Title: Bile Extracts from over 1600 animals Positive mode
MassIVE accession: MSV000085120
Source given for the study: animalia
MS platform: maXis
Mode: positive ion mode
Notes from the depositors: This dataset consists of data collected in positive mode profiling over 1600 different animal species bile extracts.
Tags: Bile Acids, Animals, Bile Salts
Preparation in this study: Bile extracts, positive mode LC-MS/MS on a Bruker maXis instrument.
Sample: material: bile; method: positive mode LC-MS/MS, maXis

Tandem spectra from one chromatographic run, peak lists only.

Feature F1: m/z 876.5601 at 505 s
121.090	2
152.067	2
184.070	26
188.086	13
189.096	2
206.069	2
206.101	3
220.033	12
239.235	5
250.045	3
261.213	3
268.058	4
286.061	3
304.074	5
532.299	2
573.486	100
574.382	3
574.490	37
575.498	10
792.530	3
822.534	2
876.562	2

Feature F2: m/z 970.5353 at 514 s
184.068	6
228.000	4
312.019	4
487.213	4
522.250	5
594.258	6
808.483	51
809.376	5
809.494	25
810.483	9
820.486	7
850.501	59
851.497	39
852.477	5
852.511	5
862.490	5
862.523	4
880.493	7
934.518	15
952.534	8
953.533	7
970.535	100

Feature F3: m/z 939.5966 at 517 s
164.008	2
184.070	5
226.945	2
295.062	2
313.063	2
314.090	1
319.065	13
320.062	2
326.047	3
385.279	1
505.368	5
505.421	2
577.515	2
623.504	4
624.490	1
624.521	1
661.429	2
805.519	1
937.492	2
937.535	6
937.583	12
939.601	100

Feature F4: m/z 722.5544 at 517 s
147.113	1
184.070	18
203.024	1
203.058	1
234.005	1
349.058	1
385.259	1
415.218	1
441.239	1
539.531	1
540.426	1
541.422	1
542.496	1
543.498	1
560.498	1
583.467	1
603.543	1
685.400	1
685.459	1
704.547	1
720.457	1
722.552	100

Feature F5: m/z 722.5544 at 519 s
96.074	1
104.103	1
184.069	22
185.079	2
188.142	1
203.054	1
252.861	1
265.273	1
329.213	1
361.270	1
379.248	1
442.298	1
538.449	1
538.507	1
541.435	1
542.497	1
560.494	2
583.444	1
585.484	1
665.395	1
685.440	1
722.553	100

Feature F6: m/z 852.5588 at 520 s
97.097	3
137.126	3
184.047	5
184.072	31
188.089	8
206.096	5
220.037	16
226.105	4
237.222	7
239.231	6
250.036	4
268.053	8
286.044	3
286.070	6
304.078	6
313.278	3
549.485	100
550.423	7
550.490	46
551.492	6
667.488	4
768.530	5

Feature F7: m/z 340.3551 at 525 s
97.063	7
97.082	6
102.084	10
123.107	5
125.036	5
125.104	5
135.106	5
158.150	7
184.121	5
303.302	5
340.354	100

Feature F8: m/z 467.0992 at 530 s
175.027	1
211.120	1
233.956	1
250.015	1
260.228	1
264.111	1
324.078	1
329.126	1
329.170	1
360.334	1
465.339	1
467.099	100

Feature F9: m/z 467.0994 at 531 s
145.103	2
315.808	2
394.271	2
465.219	3
467.102	100

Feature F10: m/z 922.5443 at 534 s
164.003	8
206.016	16
290.038	42
297.088	11
308.050	12
313.270	9
326.061	100
327.064	7
621.475	9
622.499	9
623.503	39
624.505	16
719.470	8
760.491	31
761.484	12
782.480	9
783.190	8
783.470	13
802.497	32
803.503	15
886.509	9
922.546	68

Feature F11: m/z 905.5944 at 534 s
164.004	5
188.090	18
206.014	5
220.034	20
250.047	4
268.057	7
286.065	8
290.036	11
291.043	4
304.081	8
313.272	16
326.060	34
327.060	9
328.064	4
598.487	4
599.501	30
600.507	21
601.518	100
602.519	47
603.517	12
901.567	5
902.565	4

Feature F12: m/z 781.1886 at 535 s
167.978	2
184.072	5
185.073	1
185.988	1
225.038	1
285.003	1
299.055	1
300.058	1
301.060	1
301.205	1
347.190	1
355.071	1
356.068	2
357.070	1
360.028	1
361.030	1
461.201	1
526.232	1
781.189	100
